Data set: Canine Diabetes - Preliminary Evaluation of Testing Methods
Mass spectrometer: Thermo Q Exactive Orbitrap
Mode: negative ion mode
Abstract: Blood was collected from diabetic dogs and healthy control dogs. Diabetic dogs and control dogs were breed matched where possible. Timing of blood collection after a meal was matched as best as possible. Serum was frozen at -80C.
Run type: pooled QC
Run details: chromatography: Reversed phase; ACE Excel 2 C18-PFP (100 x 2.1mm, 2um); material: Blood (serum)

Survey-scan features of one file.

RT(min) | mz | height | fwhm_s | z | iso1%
9.21 | 100.9607 | 1.1e5 | 2 | - | -
9.22 | 126.1005 | 7.3e5 | 2 | - | -
9.22 | 420.1702 | 4.2e5 | 3 | - | -
9.22 | 71.0125 | 2.9e5 | 1 | - | -
9.22 | 94.9805 | 2.6e5 | 1 | - | -
9.23 | 429.1207 | 7.4e5 | 3 | - | -
9.23 | 88.9876 | 6.6e5 | 2 | - | -
9.23 | 165.0196 | 3.5e5 | 2 | - | -
9.23 | 169.0869 | 3.4e5 | 2 | - | -
9.23 | 87.0083 | 4.8e5 | 132 | - | -
9.23 | 441.1486 | 3.9e5 | 4 | - | -
9.23 | 276.9937 | 3.2e5 | 4 | - | -
9.23 | 431.1211 | 2.0e5 | 1 | - | -
9.24 | 303.1078 | 4.1e5 | 2 | - | -
9.24 | 307.0571 | 2.3e5 | 1 | - | -
9.24 | 245.0559 | 7.3e5 | 2 | - | -
9.24 | 247.0519 | 2.9e5 | 1 | - | -
9.24 | 430.1209 | 2.1e5 | 2 | - | -
9.25 | 262.0259 | 2.3e5 | 1 | - | -
9.25 | 100.0038 | 1.1e5 | 26 | - | -
9.25 | 287.0216 | 3.4e5 | 2 | - | -
9.25 | 225.0530 | 1.2e5 | 1 | - | -
9.25 | 275.1037 | 2.5e5 | 2 | - | -
9.25 | 267.0384 | 1.5e5 | 2 | - | -
9.26 | 277.0664 | 6.0e5 | 2 | 1 | 8
9.26 | 339.0372 | 2.2e5 | 2 | 1 | 24
9.26 | 261.0210 | 1.5e5 | 2 | - | -
9.26 | 211.0974 | 4.4e5 | 2 | 1 | 11
9.26 | 159.1028 | 1.7e5 | 2 | - | -
9.27 | 279.0332 | 1.4e5 | 4 | - | -
9.28 | 287.1498 | 2.0e5 | 2 | 1 | 17
9.28 | 119.9470 | 1.3e5 | 8 | - | -
9.28 | 152.9785 | 1.1e5 | 25 | - | -
9.28 | 145.0870 | 6.4e5 | 3 | 1 | 9
9.28 | 283.0280 | 1.1e5 | 5 | 1 | 16
9.28 | 171.1027 | 2.3e5 | 2 | 1 | 10
9.29 | 164.9272 | 5.5e5 | 24 | - | -
9.30 | 232.9946 | 5.3e5 | 5 | 1 | 9
9.30 | 88.9877 | 2.0e5 | 11 | - | -
9.30 | 233.0429 | 2.0e5 | 2 | 1 | 12
9.30 | 121.0658 | 1.4e5 | 2 | 1 | 9
9.32 | 383.1532 | 1.3e5 | 3 | 1 | 20
9.32 | 216.0052 | 1.2e5 | 6 | - | -
9.32 | 445.2085 | 1.2e5 | 2 | 1 | 24
9.33 | 201.0226 | 7.7e5 | 5 | 1 | 9
9.33 | 259.1185 | 1.4e5 | 4 | 1 | 14
9.33 | 93.0075 | 1.1e5 | 23 | - | -
9.34 | 96.9693 | 3.6e5 | 46 | - | -
9.34 | 259.1548 | 5.9e5 | 2 | 1 | 14
9.34 | 229.1079 | 2.2e5 | 2 | 1 | 12
9.34 | 281.1006 | 1.0e5 | 2 | 1 | 13
9.35 | 231.1600 | 1.5e5 | 2 | 1 | 14
9.35 | 317.1140 | 2.7e5 | 2 | 1 | 21
9.35 | 269.1393 | 1.9e5 | 2 | 1 | 18
9.35 | 253.1080 | 1.2e5 | 2 | 1 | 13
9.36 | 273.1236 | 9.7e4 | 2 | 1 | 16
9.37 | 199.0975 | 1.4e5 | 14 | 1 | 10
9.37 | 215.1286 | 2.2e5 | 3 | 1 | 13
9.38 | 204.0664 | 5.5e5 | 2 | 1 | 13
9.38 | 232.9146 | 9.6e4 | 24 | - | -
9.38 | 226.0178 | 7.6e5 | 5 | 1 | 10
9.38 | 387.1846 | 3.3e5 | 4 | 1 | 23
9.38 | 200.0927 | 1.4e5 | 3 | - | -
9.38 | 229.0173 | 5.2e5 | 5 | 1 | 11
9.39 | 266.9943 | 1.3e5 | 4 | 1 | 10
9.39 | 303.1812 | 1.7e5 | 4 | 1 | 18
9.39 | 389.0910 | 1.6e5 | 3 | 1 | 20
9.39 | 178.9489 | 1.1e5 | 25 | - | -
9.40 | 119.0497 | 2.0e5 | 5 | 1 | 7
9.40 | 541.2651 | 1.7e5 | 2 | 1 | 32
9.41 | 287.1499 | 3.2e5 | 2 | 1 | 15
9.41 | 201.1131 | 2.0e5 | 2 | 1 | 10
9.41 | 92.0250 | 1.7e5 | 18 | - | -
9.41 | 183.1025 | 1.4e5 | 2 | 1 | 14
9.42 | 167.0349 | 5.1e5 | 2 | 1 | 9
9.42 | 146.9611 | 1.9e5 | 24 | - | -
9.42 | 242.9433 | 5.6e5 | 24 | 1 | 6
9.42 | 171.1027 | 4.2e5 | 3 | 1 | 9
9.42 | 310.9309 | 1.2e5 | 24 | 1 | 8
9.43 | 304.9139 | 1.3e5 | 24 | - | -
9.43 | 180.9731 | 4.2e5 | 35 | - | -
9.43 | 158.9785 | 1.9e5 | 25 | - | -
9.43 | 175.9594 | 1.8e5 | 25 | - | -
9.45 | 214.1448 | 5.5e5 | 2 | 1 | 12
9.45 | 257.1393 | 2.6e5 | 2 | 1 | 18
9.46 | 219.0274 | 2.1e5 | 2 | 1 | 12
9.46 | 259.1185 | 1.2e5 | 2 | 1 | 14
9.46 | 243.0772 | 1.1e5 | 2 | 1 | 16
9.47 | 228.9939 | 2.4e5 | 3 | 1 | 5
9.48 | 495.2236 | 2.6e5 | 2 | 1 | 25
9.48 | 88.9877 | 1.4e5 | 11 | - | -
9.49 | 259.1548 | 6.6e5 | 2 | 1 | 15
9.49 | 343.2124 | 2.6e5 | 5 | - | -
9.50 | 227.0924 | 1.8e5 | 3 | 1 | 14
9.50 | 257.1030 | 1.1e5 | 2 | 1 | 16
9.52 | 311.1113 | 1.6e5 | 3 | 1 | 14
9.54 | 241.1058 | 5.8e5 | 2 | 1 | 11
9.54 | 211.0977 | 2.0e5 | 4 | 1 | 14
9.54 | 166.9243 | 1.8e5 | 24 | - | -
9.54 | 195.0661 | 1.3e5 | 2 | 1 | 9
9.54 | 303.0762 | 2.4e5 | 2 | 1 | 14
9.54 | 309.0932 | 1.3e5 | 2 | 1 | 13
9.54 | 164.9570 | 1.0e5 | 25 | - | -
9.55 | 102.9566 | 4.9e5 | 35 | - | -
9.55 | 245.0123 | 4.8e5 | 4 | 1 | 11
9.55 | 541.2653 | 1.9e5 | 2 | 1 | 33
9.55 | 121.0296 | 1.3e5 | 26 | - | -
9.55 | 245.1395 | 1.1e5 | 3 | 1 | 16
9.55 | 180.8997 | 1.1e5 | 35 | - | -
9.56 | 289.1293 | 1.0e5 | 2 | 1 | 17
9.57 | 283.1186 | 3.0e5 | 2 | 1 | 15
9.58 | 317.1243 | 3.8e5 | 2 | 1 | 14
9.58 | 213.1132 | 1.2e5 | 3 | 1 | 11
9.58 | 199.0975 | 4.7e5 | 3 | 1 | 11
9.58 | 163.0401 | 4.3e5 | 2 | 1 | 9
9.59 | 157.0870 | 1.1e5 | 3 | 1 | 8
9.60 | 198.1135 | 1.7e5 | 2 | 1 | 11
9.60 | 525.2703 | 3.6e5 | 2 | 1 | 29
9.61 | 104.9537 | 1.8e5 | 35 | - | -
9.61 | 403.1621 | 1.3e5 | 3 | 1 | 26
9.61 | 249.0767 | 9.9e4 | 3 | 1 | 16
9.61 | 127.0150 | 1.1e5 | 46 | - | -
9.62 | 227.0022 | 1.2e5 | 6 | 1 | 12
9.62 | 92.0250 | 1.6e5 | 12 | - | -
9.63 | 194.0458 | 2.3e5 | 2 | 1 | 9
9.64 | 271.1551 | 1.8e5 | 2 | 1 | 16
9.64 | 539.2491 | 1.4e5 | 2 | 1 | 28
9.64 | 343.2124 | 1.2e5 | 3 | 1 | 18
9.64 | 197.9631 | 1.0e5 | 24 | - | -
9.65 | 229.0170 | 1.4e5 | 5 | - | -
9.66 | 185.0819 | 4.3e5 | 3 | 1 | 10
9.67 | 530.3328 | 2.3e5 | 2 | 1 | 36
9.67 | 97.0653 | 1.9e5 | 2 | - | -
9.67 | 249.0312 | 1.0e5 | 6 | - | -
9.67 | 451.1412 | 1.0e5 | 4 | - | -
9.67 | 291.1449 | 7.0e5 | 2 | 1 | 14
9.67 | 381.1144 | 6.9e5 | 4 | 1 | 15
9.67 | 71.0493 | 2.3e5 | 2 | - | -
9.67 | 170.8707 | 2.0e5 | 3 | - | -
9.67 | 343.1165 | 1.6e5 | 3 | - | -
9.67 | 141.0920 | 1.6e5 | 3 | - | -
9.67 | 172.8679 | 1.3e5 | 3 | - | -
9.67 | 245.5426 | 1.3e5 | 1 | - | -
9.67 | 95.0494 | 1.0e5 | 2 | - | -
9.67 | 303.0978 | 7.5e5 | 3 | 1 | 16
9.67 | 575.2380 | 3.5e5 | 3 | 1 | 23
9.67 | 581.2552 | 2.1e5 | 3 | 1 | 34
9.67 | 443.0843 | 2.0e5 | 4 | - | -
9.67 | 399.1484 | 1.9e5 | 4 | - | -
9.67 | 330.1930 | 1.5e5 | 2 | - | -
9.67 | 464.3013 | 1.5e5 | 2 | 1 | 28
9.67 | 473.1454 | 1.3e5 | 2 | - | -
9.67 | 126.8810 | 1.3e5 | 3 | - | -
9.67 | 228.1609 | 1.1e5 | 2 | - | -
9.68 | 242.9973 | 4.1e5 | 4 | 1 | 14
9.68 | 345.0643 | 3.4e5 | 4 | 1 | 20
9.68 | 371.0860 | 1.3e5 | 4 | - | -
9.68 | 199.0976 | 6.8e5 | 2 | 1 | 10
9.68 | 335.0362 | 1.8e5 | 3 | 1 | 11
9.68 | 267.0860 | 1.7e5 | 2 | - | -
9.68 | 289.1455 | 1.2e5 | 3 | - | -
9.69 | 171.1027 | 1.7e5 | 13 | - | -
9.69 | 227.0899 | 3.6e5 | 2 | 1 | 10
9.69 | 167.1295 | 2.1e5 | 2 | - | -
9.69 | 330.1163 | 1.6e5 | 3 | - | -
9.69 | 187.0975 | 7.6e5 | 3 | 1 | 11
9.69 | 125.0972 | 6.7e5 | 2 | 1 | 10
9.69 | 237.1137 | 3.0e5 | 2 | 1 | 12
9.70 | 129.9758 | 2.1e5 | 25 | - | -
9.70 | 189.1133 | 1.4e5 | 16 | - | -
9.70 | 88.9876 | 7.1e5 | 1 | - | -
9.70 | 106.0409 | 5.1e5 | 1 | - | -
9.70 | 365.0692 | 1.4e5 | 4 | - | -
9.70 | 88.0036 | 1.3e5 | 1 | - | -
9.70 | 211.0977 | 2.7e5 | 2 | 1 | 9
9.70 | 422.1393 | 2.1e5 | 2 | 1 | 17
9.70 | 109.0407 | 1.6e5 | 1 | - | -
9.70 | 122.0361 | 1.1e5 | 1 | - | -
9.70 | 299.0256 | 1.0e5 | 2 | 1 | 20
9.71 | 387.1848 | 1.6e5 | 4 | - | -
9.72 | 259.1547 | 1.0e5 | 2 | 1 | 14
9.72 | 273.1705 | 2.3e5 | 3 | 1 | 16
9.73 | 310.9311 | 1.0e5 | 3 | 1 | 9
9.74 | 385.1693 | 1.4e5 | 4 | 1 | 23
9.74 | 92.0250 | 1.8e5 | 1 | - | -
9.75 | 183.1025 | 1.1e5 | 2 | - | -
9.75 | 243.1238 | 5.1e5 | 2 | 1 | 14
9.75 | 317.1238 | 9.9e4 | 2 | 1 | 14
9.75 | 481.2441 | 3.6e5 | 2 | 1 | 25
9.77 | 303.0072 | 1.3e5 | 4 | - | -
9.77 | 375.0970 | 7.8e5 | 2 | 1 | 16
9.77 | 313.0363 | 7.0e5 | 4 | 1 | 12
9.77 | 125.0972 | 4.7e5 | 2 | 1 | 15
9.77 | 381.1143 | 4.7e5 | 2 | 1 | 21
9.77 | 513.2677 | 3.6e5 | 1 | 1 | 24
9.77 | 345.0642 | 2.2e5 | 2 | 1 | 15
9.77 | 345.1810 | 1.6e5 | 2 | 1 | 27
9.77 | 443.0846 | 1.6e5 | 2 | 1 | 19
9.77 | 575.2378 | 1.4e5 | 1 | 1 | 27
9.77 | 289.1458 | 1.3e5 | 2 | - | -
9.77 | 245.5408 | 1.1e5 | 1 | - | -
9.77 | 365.0688 | 1.0e5 | 3 | - | -
9.77 | 303.0979 | 4.8e5 | 2 | 1 | 14
9.77 | 291.1450 | 1.7e5 | 2 | 1 | 13
9.77 | 491.2867 | 1.1e5 | 1 | 1 | 32
9.77 | 581.2553 | 9.9e4 | 1 | 1 | 29
9.78 | 273.1347 | 1.2e5 | 2 | 1 | 16
9.79 | 252.0446 | 3.7e5 | 2 | 1 | 11
9.80 | 255.1236 | 4.7e5 | 2 | 1 | 15
9.80 | 271.1551 | 9.8e4 | 2 | 1 | 16
9.81 | 248.9603 | 1.9e5 | 9 | - | -
9.81 | 317.1968 | 2.7e5 | 2 | 1 | 17
9.81 | 197.9631 | 9.7e4 | 8 | - | -
9.82 | 281.1005 | 6.4e5 | 2 | 1 | 15
9.82 | 259.1184 | 3.6e5 | 2 | 1 | 13
9.82 | 343.0699 | 3.2e5 | 2 | 1 | 15
9.82 | 349.0878 | 1.1e5 | 2 | 1 | 18
9.82 | 249.0896 | 2.0e5 | 2 | 1 | 16
9.82 | 140.9862 | 1.4e5 | 18 | - | -
9.82 | 206.0823 | 9.7e4 | 2 | - | -
9.83 | 106.0409 | 7.1e5 | 2 | - | -
9.83 | 88.9876 | 4.4e5 | 1 | - | -
9.83 | 109.0406 | 2.0e5 | 2 | - | -
9.83 | 107.0361 | 1.1e5 | 2 | - | -
9.83 | 289.1058 | 9.7e4 | 2 | - | -
9.84 | 462.1772 | 3.2e5 | 2 | 1 | 24
9.84 | 221.1183 | 1.7e5 | 2 | 1 | 18
9.84 | 179.0713 | 2.7e5 | 2 | 1 | 12
9.84 | 122.0361 | 1.4e5 | 2 | - | -
9.84 | 136.0517 | 1.2e5 | 1 | - | -
9.84 | 402.2128 | 1.2e5 | 2 | 1 | 22
9.84 | 217.0174 | 4.0e5 | 7 | - | -
9.85 | 162.8391 | 7.8e5 | 2 | 1 | 1
9.85 | 185.0817 | 3.4e5 | 2 | 1 | 9
9.85 | 160.8421 | 7.8e5 | 2 | - | -
9.85 | 237.0896 | 6.7e5 | 2 | 1 | 8
9.85 | 441.1804 | 3.8e5 | 1 | 1 | 23
9.85 | 447.1976 | 3.1e5 | 1 | 1 | 25
9.85 | 259.0714 | 3.0e5 | 2 | 1 | 11
9.85 | 183.1028 | 2.1e5 | 2 | - | -
9.85 | 463.1613 | 2.0e5 | 1 | 1 | 23
9.85 | 291.0826 | 5.3e5 | 3 | 1 | 12
9.85 | 301.0377 | 2.5e5 | 2 | 1 | 14
9.85 | 291.0091 | 2.0e5 | 1 | - | -
9.85 | 299.0900 | 1.6e5 | 2 | 1 | 10
9.85 | 257.1396 | 1.6e5 | 3 | - | -
9.85 | 275.0370 | 1.3e5 | 3 | - | -
9.85 | 139.1129 | 1.3e5 | 2 | - | -
9.85 | 271.1184 | 1.1e5 | 5 | - | -
9.86 | 229.0173 | 5.1e5 | 5 | 1 | 11
9.86 | 353.0529 | 2.3e5 | 3 | 1 | 19
9.86 | 281.0538 | 1.4e5 | 3 | - | -
9.86 | 307.0312 | 1.2e5 | 3 | - | -
9.88 | 343.2124 | 1.8e5 | 2 | 1 | 24
9.88 | 475.1947 | 4.6e5 | 2 | 1 | 26
9.88 | 424.1976 | 2.3e5 | 2 | 1 | 20
9.88 | 190.9284 | 6.0e5 | 18 | - | -
9.88 | 242.9433 | 5.4e5 | 8 | - | -
9.88 | 331.1399 | 1.8e5 | 2 | 1 | 17
9.89 | 214.1448 | 2.4e5 | 3 | 1 | 13
9.89 | 225.1131 | 7.4e5 | 2 | 1 | 14
9.91 | 109.0407 | 2.3e5 | 2 | - | -
9.91 | 146.9611 | 1.9e5 | 18 | - | -
9.91 | 183.0662 | 1.6e5 | 2 | 1 | 10
9.91 | 151.0400 | 1.5e5 | 2 | - | -
9.91 | 122.0361 | 1.4e5 | 2 | - | -
9.91 | 136.0517 | 1.2e5 | 2 | - | -
9.91 | 107.0361 | 1.2e5 | 2 | - | -
9.91 | 310.9309 | 1.1e5 | 7 | - | -
9.92 | 464.3015 | 2.0e5 | 2 | 1 | 28
9.92 | 304.9138 | 1.1e5 | 8 | - | -
9.93 | 88.9877 | 5.0e5 | 1 | - | -
9.93 | 92.0250 | 2.2e5 | 15 | 1 | 3
9.93 | 88.0036 | 1.3e5 | 3 | - | -
9.93 | 129.9758 | 1.3e5 | 5 | - | -
9.93 | 313.1189 | 1.2e5 | 2 | 1 | 20
9.93 | 169.0870 | 3.4e5 | 2 | 1 | 10
9.93 | 343.2123 | 1.6e5 | 3 | - | -
9.93 | 248.9602 | 1.6e5 | 7 | - | -
9.94 | 150.0018 | 3.0e5 | 2 | 1 | 7
9.94 | 193.0505 | 1.0e5 | 2 | 1 | 12
9.96 | 298.0606 | 2.7e5 | 2 | 1 | 12
9.96 | 199.0080 | 1.6e5 | 2 | - | -
9.96 | 409.2229 | 1.2e5 | 2 | 1 | 20
9.96 | 347.1246 | 4.3e5 | 3 | 1 | 19
9.96 | 209.0368 | 3.3e5 | 2 | 1 | 9
9.96 | 360.1022 | 2.8e5 | 2 | 1 | 20
9.96 | 226.0271 | 1.9e5 | 2 | 1 | 7
9.96 | 241.1070 | 1.8e5 | 3 | 1 | 14
9.96 | 236.0901 | 1.7e5 | 2 | 1 | 14
9.96 | 305.0882 | 1.7e5 | 2 | 1 | 16
9.96 | 277.0241 | 1.4e5 | 2 | 1 | 11
9.96 | 273.1344 | 1.2e5 | 3 | 1 | 19
9.97 | 140.0431 | 4.9e5 | 2 | - | -
9.97 | 178.0509 | 2.1e5 | 2 | - | -
9.98 | 301.0628 | 7.4e5 | 2 | 1 | 17
9.98 | 272.9993 | 4.2e5 | 2 | 1 | 10
9.98 | 331.1396 | 3.9e5 | 2 | 1 | 18
9.98 | 222.0019 | 4.5e5 | 2 | - | -
9.98 | 194.9827 | 3.3e5 | 2 | 1 | 8
9.98 | 257.1394 | 1.7e5 | 3 | 1 | 13
9.98 | 266.9824 | 1.6e5 | 2 | - | -
9.99 | 440.1323 | 6.1e5 | 2 | 1 | 23
9.99 | 514.2841 | 3.9e5 | 3 | 1 | 29
9.99 | 227.1290 | 3.2e5 | 2 | 1 | 17
9.99 | 273.1710 | 1.9e5 | 2 | 1 | 17
9.99 | 214.1446 | 4.1e5 | 2 | 1 | 13
9.99 | 136.0520 | 1.2e5 | 1 | - | -
9.99 | 110.0358 | 1.0e5 | 1 | - | -
9.99 | 134.0362 | 9.7e4 | 1 | - | -
9.99 | 145.0519 | 1.3e5 | 1 | - | -
9.99 | 152.0466 | 1.0e5 | 2 | - | -
10.00 | 385.1682 | 2.7e5 | 3 | 1 | 23
10.00 | 356.1167 | 1.2e5 | 4 | - | -
10.00 | 418.1499 | 1.4e5 | 2 | 1 | 24
10.00 | 886.3367 | 3.3e5 | 2 | 1 | 50
10.00 | 378.0950 | 3.1e5 | 2 | 1 | 26
10.01 | 222.1133 | 6.1e5 | 2 | 1 | 14
10.01 | 107.0495 | 4.9e5 | 2 | 1 | 6
10.01 | 326.1247 | 4.7e5 | 2 | 1 | 19
10.01 | 880.3190 | 3.1e5 | 2 | 1 | 48
10.01 | 645.1972 | 2.8e5 | 2 | - | -
10.01 | 206.3536 | 1.8e5 | 2 | - | -
10.01 | 410.0765 | 7.1e5 | 3 | 1 | 19
10.01 | 503.2407 | 1.5e5 | 1 | - | -
10.01 | 345.1919 | 1.4e5 | 2 | - | -
10.01 | 203.1295 | 1.3e5 | 2 | - | -
10.01 | 229.1441 | 2.4e5 | 4 | - | -
10.01 | 365.0961 | 2.0e5 | 3 | 1 | 30
10.01 | 376.1068 | 1.4e5 | 3 | - | -
10.01 | 651.2149 | 1.3e5 | 3 | - | -
10.01 | 279.6247 | 1.1e5 | 2 | - | -
10.02 | 160.8421 | 7.8e5 | 2 | - | -
10.02 | 185.0818 | 6.1e5 | 3 | 1 | 10
10.02 | 405.9916 | 3.6e5 | 2 | 1 | 13
10.02 | 228.1601 | 3.4e5 | 2 | 1 | 17
10.02 | 239.0921 | 3.1e5 | 2 | 1 | 10
10.02 | 193.0902 | 3.1e5 | 5 | - | -
10.02 | 164.8363 | 2.2e5 | 2 | - | -
10.02 | 426.0490 | 1.5e5 | 3 | - | -
10.02 | 205.7337 | 1.4e5 | 2 | - | -
10.02 | 171.1027 | 1.1e5 | 4 | - | -
10.02 | 338.0776 | 5.2e5 | 3 | 1 | 17
10.03 | 416.0937 | 4.1e5 | 3 | 1 | 17
10.03 | 478.0639 | 1.2e5 | 4 | - | -
10.03 | 173.1182 | 5.0e5 | 3 | 1 | 10
10.03 | 319.1295 | 5.0e5 | 4 | 1 | 17
10.03 | 225.1131 | 4.1e5 | 2 | 1 | 14
10.03 | 297.0376 | 2.9e5 | 2 | 1 | 18
10.03 | 215.0382 | 1.3e5 | 5 | - | -
10.04 | 88.9877 | 6.6e5 | 5 | - | -
10.04 | 222.0020 | 2.3e5 | 2 | - | -
10.04 | 272.9991 | 1.6e5 | 2 | 1 | 12
10.04 | 194.9826 | 1.5e5 | 2 | - | -
10.04 | 179.0712 | 1.4e5 | 2 | - | -
10.05 | 200.1292 | 7.0e5 | 2 | 1 | 12
10.06 | 347.2437 | 3.3e5 | 2 | 1 | 22
10.06 | 527.2132 | 2.6e5 | 2 | 1 | 28
10.07 | 403.1970 | 1.8e5 | 2 | 1 | 23
10.07 | 497.2178 | 1.3e5 | 2 | 1 | 30
10.07 | 405.1917 | 4.7e5 | 2 | 1 | 25
10.07 | 395.1628 | 3.4e5 | 2 | 1 | 21
10.08 | 473.1792 | 1.4e5 | 2 | 1 | 33
10.08 | 353.1216 | 1.3e5 | 2 | 1 | 17
10.08 | 178.0509 | 1.4e5 | 2 | - | -
10.08 | 415.1970 | 1.1e5 | 3 | 1 | 24
10.08 | 304.9139 | 1.1e5 | 24 | - | -
10.08 | 361.1403 | 9.6e4 | 2 | 1 | 23
10.09 | 205.0505 | 1.0e5 | 2 | 1 | 10
10.09 | 257.1394 | 4.7e5 | 2 | 1 | 14
10.10 | 92.0250 | 2.3e5 | 58 | - | -
10.10 | 164.9272 | 4.7e5 | 24 | - | -
10.11 | 158.9786 | 1.8e5 | 42 | 1 | 14
10.12 | 239.1289 | 1.0e5 | 3 | 1 | 13
10.13 | 213.1132 | 3.8e5 | 6 | 1 | 11
10.13 | 146.9611 | 1.7e5 | 42 | - | -
10.14 | 309.1012 | 1.5e5 | 5 | 1 | 17
10.14 | 319.0498 | 1.5e5 | 2 | 1 | 15
10.15 | 227.1289 | 2.2e5 | 2 | 1 | 14
10.15 | 273.1343 | 5.8e5 | 2 | 1 | 13
10.17 | 515.2859 | 1.1e5 | 2 | 1 | 22
10.18 | 183.1025 | 1.6e5 | 4 | 1 | 12
10.18 | 352.0859 | 2.3e5 | 5 | 1 | 21
10.18 | 488.1923 | 1.2e5 | 2 | 1 | 32
10.19 | 313.1654 | 1.6e5 | 2 | 1 | 20
10.19 | 269.1391 | 1.5e5 | 2 | 1 | 15
10.19 | 227.0383 | 4.7e5 | 5 | 1 | 11
10.19 | 271.1550 | 1.1e5 | 2 | 1 | 16
10.19 | 359.0794 | 1.0e5 | 2 | 1 | 18
10.19 | 305.1604 | 9.8e4 | 2 | 1 | 18
10.20 | 295.1315 | 6.8e5 | 2 | 1 | 16
10.20 | 389.1129 | 4.0e5 | 2 | 1 | 15
10.20 | 395.1297 | 2.3e5 | 2 | 1 | 17
10.20 | 317.1133 | 2.0e5 | 2 | 1 | 16
10.20 | 285.1343 | 1.8e5 | 2 | 1 | 16
10.20 | 173.1182 | 9.6e4 | 3 | 1 | 14
10.21 | 180.9731 | 3.8e5 | 24 | 1 | 5
10.21 | 231.0332 | 2.0e5 | 5 | 1 | 11
10.22 | 129.9758 | 1.4e5 | 23 | - | -
10.22 | 242.9433 | 5.2e5 | 25 | - | -
